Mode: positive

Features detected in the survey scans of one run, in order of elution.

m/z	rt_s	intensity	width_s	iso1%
160.988	5	1.7e4	16	-
231.907	6	4.0e3	3	-
185.561	7	4.6e3	15	-
255.003	10	4.6e3	8	-
291.968	10	4.1e3	15	-
255.000	11	4.6e3	2	-
204.048	11	3.8e3	10	-
271.916	13	3.8e3	3	-
255.945	13	1.3e4	12	-
139.989	16	2.0e4	2	-
98.962	16	5.3e3	2	-
230.891	16	4.0e3	17	-
305.150	16	3.3e4	2	12
297.119	16	3.0e4	2	-
259.143	16	2.3e4	2	-
301.115	16	1.3e4	1	-
322.142	16	1.0e4	2	-
303.113	16	1.0e4	1	-
261.140	16	7.7e3	2	-
257.128	16	7.4e3	2	-
299.116	16	6.8e3	1	-
271.920	16	4.6e3	3	-
324.138	16	3.9e3	2	-
265.146	16	3.0e4	2	10
186.037	18	6.7e3	2	-
215.225	18	5.3e3	2	-
293.123	18	5.1e3	3	-
239.969	18	2.0e4	2	-
255.942	18	1.3e4	1	-
100.548	18	1.1e4	2	-
145.008	18	8.9e3	2	-
275.987	18	8.0e3	2	-
318.030	18	5.6e3	2	-
126.998	18	5.3e3	2	-
199.613	18	4.0e3	2	-
82.014	18	3.3e4	2	12
151.036	18	3.0e4	2	-
124.042	18	2.1e4	2	-
198.941	18	1.8e4	2	18
245.000	18	1.7e4	2	-
125.038	18	1.7e4	2	-
95.060	18	1.5e4	2	-
182.963	18	1.5e4	1	-
200.975	18	1.4e4	1	-
341.103	18	1.0e4	3	-
195.994	18	8.3e3	1	-
323.094	18	8.0e3	2	-
178.122	18	7.5e3	2	-
216.953	18	7.4e3	2	-
245.237	18	7.3e3	2	-
168.566	18	7.1e3	2	-
300.079	18	6.9e3	2	-
327.989	18	5.8e3	1	-
177.573	18	5.7e3	2	-
441.970	18	5.6e3	1	-
164.067	18	5.6e3	2	-
186.635	18	5.3e3	2	-
73.532	18	5.1e3	2	-
372.263	18	5.0e3	2	19
152.036	18	4.7e3	2	-
100.024	18	4.6e3	2	-
153.034	18	4.4e3	2	-
159.562	18	4.3e3	2	-
251.162	18	4.0e3	1	-
443.970	18	3.9e3	1	-
342.104	19	1.5e4	2	37
204.136	19	1.2e4	1	-
109.076	19	1.2e4	2	-
126.103	19	7.3e3	2	-
324.095	19	3.7e3	1	-
84.081	19	1.9e4	1	-
389.024	19	2.9e4	1	-
236.073	19	1.8e4	1	-
321.036	19	1.5e4	1	-
288.923	19	1.4e4	1	12
472.986	19	1.3e4	1	-
304.897	20	3.6e4	1	11
510.955	20	2.3e4	2	-
336.847	20	2.1e4	2	-
291.016	20	1.7e4	1	-
459.105	20	1.6e4	1	-
494.982	20	1.6e4	1	-
443.131	20	1.4e4	1	-
322.869	20	1.3e4	1	-
456.846	20	1.3e4	1	-
188.177	20	1.1e4	2	-
361.002	20	1.1e4	1	-
189.161	20	1.1e4	2	-
440.871	20	9.6e3	1	-
327.056	20	8.7e3	1	-
472.821	20	8.5e3	1	-
209.050	20	7.7e3	1	-
200.042	20	7.5e3	1	-
646.932	20	7.3e3	1	-
388.858	20	6.3e3	1	-
546.996	20	5.8e3	1	-
540.814	20	5.8e3	1	-
321.870	20	5.5e3	1	-
512.955	20	5.0e3	1	-
372.885	20	4.6e3	1	-
171.151	20	4.6e3	3	-
640.907	20	4.5e3	1	-
424.898	20	4.5e3	1	-
216.017	20	3.3e4	1	-
276.875	20	3.2e4	1	-
562.804	20	2.8e4	1	-
462.866	20	2.6e4	1	-
219.083	20	2.1e4	1	-
342.863	20	2.0e4	1	-
358.839	20	1.9e4	1	-
496.815	20	1.9e4	1	-
387.009	20	1.9e4	1	-
546.829	20	1.9e4	1	-
630.793	20	1.8e4	1	-
646.766	20	1.6e4	1	-
526.927	20	1.5e4	1	-
124.923	20	1.4e4	1	-
292.850	20	1.4e4	1	-
610.891	20	1.2e4	1	-
376.976	20	9.7e3	1	-
326.889	20	8.6e3	1	-
371.037	20	8.2e3	1	-
606.947	20	5.4e3	1	-
106.950	20	4.9e3	1	-
612.890	20	4.3e3	1	-
151.952	20	2.2e4	1	-
197.101	20	7.2e3	2	-
179.092	20	5.1e3	2	-
212.853	21	3.1e4	1	-
196.880	21	2.7e4	2	-
213.077	21	2.4e4	2	-
203.933	21	1.1e4	2	-
244.014	21	8.9e3	1	-
214.851	21	5.8e3	1	-
198.879	21	3.9e3	2	-
224.029	21	1.1e4	2	-
180.904	21	1.0e4	1	-
298.069	21	7.6e3	1	-
217.940	21	6.3e3	2	-
158.094	21	3.5e4	2	-
156.077	21	3.5e4	2	-
110.071	21	2.5e4	2	-
185.959	21	1.7e4	2	-
399.148	21	1.6e4	1	20
364.908	21	1.6e4	2	-
280.095	21	1.6e4	2	-
169.987	21	1.3e4	2	-
162.956	21	1.1e4	2	-
385.004	21	8.9e3	1	-
353.056	21	8.6e3	1	-
321.896	21	8.1e3	2	-
189.137	21	7.9e3	1	-
305.920	21	7.4e3	2	-
157.109	21	5.5e3	2	-
232.141	21	4.9e3	1	-
169.061	21	4.6e3	1	-
341.990	21	4.2e3	2	-
337.175	21	3.9e3	1	-
170.092	21	3.7e3	2	-
348.935	22	2.1e4	2	13
290.149	22	2.0e4	2	-
332.960	22	1.6e4	2	-
241.032	22	1.3e4	3	-
304.165	22	1.1e4	2	-
124.999	22	9.8e3	2	-
137.071	22	9.4e3	2	-
495.934	22	9.2e3	1	-
479.961	22	6.7e3	1	-
320.978	22	6.4e3	3	-
405.203	22	5.9e3	2	-
336.951	22	4.7e3	2	-
391.197	22	4.7e3	1	-
301.193	22	4.5e3	1	-
435.991	22	4.2e3	1	-
331.201	22	4.1e3	2	-
333.182	22	4.0e3	2	-
451.996	22	4.0e3	1	-
221.187	22	3.8e3	2	-
483.954	22	3.7e3	2	-
331.072	22	3.6e3	2	-
489.121	22	2.9e4	2	13
84.044	22	2.2e4	2	-
283.020	22	1.5e4	2	-
511.103	22	1.4e4	2	20
159.077	22	1.2e4	2	-
298.995	22	1.2e4	2	-
527.078	22	1.2e4	2	18
340.022	22	8.2e3	2	-
102.055	22	7.8e3	1	-
276.157	22	7.7e3	3	-
367.147	22	7.0e3	2	-
315.206	22	6.0e3	3	-
322.040	22	4.8e3	2	-
311.024	22	4.3e3	2	-
306.064	22	4.0e3	2	-
381.083	22	2.5e4	2	12
219.050	22	2.3e4	2	-
365.107	22	1.9e4	2	-
284.081	22	1.6e4	2	-
114.066	22	1.2e4	2	-
126.022	22	1.1e4	2	-
344.089	22	1.0e4	3	-
324.050	22	8.0e3	2	-
408.033	22	5.1e3	2	-
334.041	22	5.0e3	2	-
255.068	22	4.9e3	2	-
261.104	22	2.1e4	2	-
292.108	22	1.4e4	2	-
370.078	22	1.2e4	2	-
129.065	22	9.6e3	2	-
487.036	22	8.7e3	2	-
262.103	22	7.5e3	2	-
310.116	22	5.9e3	2	-
113.000	22	5.3e3	2	-
381.965	22	4.3e3	3	-
584.166	22	3.7e3	3	-
90.055	23	3.2e4	2	-
264.121	23	3.1e4	2	-
298.055	23	1.8e4	2	-
332.098	23	1.5e4	2	-
244.082	23	9.2e3	2	-
138.055	23	6.6e3	2	-
308.092	23	4.7e3	2	-
316.999	23	4.5e3	6	-
427.313	23	3.9e3	1	-
705.195	23	3.6e4	2	20
689.220	23	2.6e4	2	16
230.100	23	1.5e4	2	-
403.089	23	1.4e4	2	17
102.091	23	1.2e4	1	-
174.114	23	8.3e3	1	-
329.197	23	6.8e3	3	-
488.263	23	6.6e3	2	-
317.195	23	5.7e3	2	-
348.072	23	2.4e4	3	-
371.063	23	2.0e4	2	18
345.216	23	1.9e4	2	18
272.173	23	1.2e4	2	19
343.214	23	1.1e4	2	16
360.225	23	8.5e3	1	-
867.250	23	8.2e3	2	30
517.268	23	7.6e3	1	-
851.274	23	7.4e3	2	35
546.307	23	7.3e3	2	31
375.223	23	6.3e3	2	-
369.253	23	5.6e3	2	32
556.185	23	5.5e3	1	-
303.206	23	4.8e3	2	-
415.050	23	4.3e3	2	-
273.657	23	4.3e3	1	-
301.046	23	3.8e3	2	-
430.245	23	3.6e3	2	-
112.050	24	2.9e4	2	-
361.189	24	2.5e4	2	16
170.076	24	2.3e4	1	-
362.017	24	2.3e4	2	-
263.018	24	2.3e4	3	-
188.128	24	2.1e4	2	22
246.093	24	1.9e4	1	-
346.043	24	1.9e4	2	-
176.127	24	1.8e4	3	-
324.061	24	1.7e4	2	13
277.103	24	1.7e4	2	-
125.071	24	1.5e4	2	-
228.081	24	1.4e4	2	-
327.071	24	1.3e4	2	-
187.110	24	1.1e4	2	-
136.062	24	1.1e4	2	-
373.222	24	8.9e3	2	-
330.062	24	8.8e3	2	-
314.084	24	7.9e3	2	-
194.049	24	7.0e3	2	-
384.001	24	5.7e3	2	-
139.086	24	5.1e3	1	-
334.125	24	5.1e3	2	-
282.119	24	4.9e3	2	-
518.227	24	4.8e3	1	-
306.133	24	4.7e3	2	-
402.241	24	4.5e3	2	-
542.375	24	4.3e3	1	-
315.063	24	4.0e3	2	-
541.307	24	4.0e3	2	-
88.021	24	3.9e3	2	-
629.112	24	3.6e3	2	-
192.160	24	2.5e4	1	8
405.213	24	1.0e4	2	-
172.134	24	7.1e3	2	-
275.939	24	5.1e3	4	-
179.991	24	4.6e3	9	-
223.965	24	4.0e3	8	-
161.981	25	6.9e3	7	16
193.931	25	6.8e3	8	-
147.114	25	4.5e3	6	-
207.986	25	3.7e3	7	-
296.068	25	3.6e3	4	-
136.932	26	1.8e4	9	-
270.955	26	8.3e3	6	-
204.997	26	6.5e3	7	-
292.200	26	6.2e3	4	17
169.038	26	4.2e3	3	-
218.154	26	3.6e3	7	-
195.970	27	2.1e4	9	-
218.983	27	9.6e3	6	-
172.978	28	3.9e3	6	-
646.045	29	7.6e3	6	-
232.016	29	7.8e3	3	-
167.014	29	4.0e3	5	-
176.038	30	4.4e3	1	-
159.969	30	8.5e3	6	-
123.040	31	5.9e3	7	-
156.042	31	6.5e3	6	-
188.129	31	4.1e3	3	-
316.057	31	3.5e4	1	-
273.957	31	2.3e4	1	-
141.001	31	1.5e4	1	-
88.023	31	9.3e3	1	-
77.038	31	9.1e3	2	-
131.087	31	9.0e3	2	-
151.035	31	6.7e3	2	-
125.070	32	1.1e4	2	-
160.134	32	1.1e4	3	16
202.038	32	1.0e4	3	-
152.057	32	5.7e3	2	-
136.062	32	5.1e3	2	-
434.118	32	3.9e3	2	-
205.100	32	2.0e4	1	-
186.112	32	1.4e4	2	-
327.067	32	1.3e4	1	11
228.081	32	9.6e3	1	-
282.047	32	5.2e3	2	-
189.125	32	4.9e3	1	-
196.985	32	4.7e3	2	-
459.978	32	3.8e3	2	-
373.215	32	3.8e3	2	36
194.152	32	3.7e3	3	-
324.058	33	2.2e4	2	-
361.184	33	2.1e4	2	15
113.034	33	1.9e4	2	-
346.038	33	1.5e4	2	-
362.010	33	1.1e4	2	13
203.146	33	9.4e3	2	-
215.093	33	5.4e3	11	-
172.132	33	5.0e3	1	-
421.043	33	4.8e3	2	-
272.169	33	4.7e3	2	-
371.113	33	4.7e3	1	-
304.158	33	4.6e3	3	-
192.160	33	2.3e4	2	10
226.961	33	1.6e4	3	-
110.009	33	1.4e4	3	-
262.130	33	9.4e3	1	-
236.073	33	9.1e3	11	-
174.151	33	3.7e3	3	-
188.024	33	3.2e4	3	-
237.027	33	1.7e4	2	-
170.012	33	1.6e4	3	-
152.003	33	1.4e4	2	-
201.007	33	1.3e4	2	-
297.015	33	8.7e3	2	-
234.028	33	8.6e3	2	-
136.025	33	8.6e3	2	-
252.988	33	8.3e3	2	-
309.050	33	7.8e3	2	-
154.033	33	4.4e3	3	-
315.024	33	4.2e3	1	-
229.046	33	4.0e3	2	-
113.963	34	2.1e4	214	7
346.997	34	1.3e4	3	-
277.032	34	1.1e4	3	-
110.975	34	1.1e4	3	-
206.034	34	6.8e3	2	-
145.049	34	6.0e3	3	-
393.000	34	5.4e3	3	-
134.116	34	1.7e4	3	-
167.510	34	4.5e3	3	-
158.505	34	4.1e3	3	-
302.970	34	7.6e3	3	-
337.054	34	4.0e3	2	-
265.023	35	1.2e4	4	-
135.028	35	4.4e3	3	-
324.044	35	1.2e4	2	13
308.089	35	5.4e3	3	-
193.003	35	1.3e4	3	-
272.967	35	1.2e4	3	-
295.064	35	7.4e3	2	17
357.036	35	6.8e3	2	-
408.999	35	6.4e3	3	-
374.028	35	4.3e3	2	-
258.943	35	4.3e3	3	-
137.320	36	2.7e4	2	-
110.034	36	1.4e4	2	-
205.021	36	1.1e4	3	-
237.989	36	9.4e3	3	-
117.518	36	5.2e3	3	-
499.026	36	4.5e3	2	-
239.009	36	4.0e3	3	-
367.018	36	7.2e3	3	-
404.014	37	5.4e3	4	-
422.027	37	5.1e3	3	-
347.023	37	7.8e3	4	-
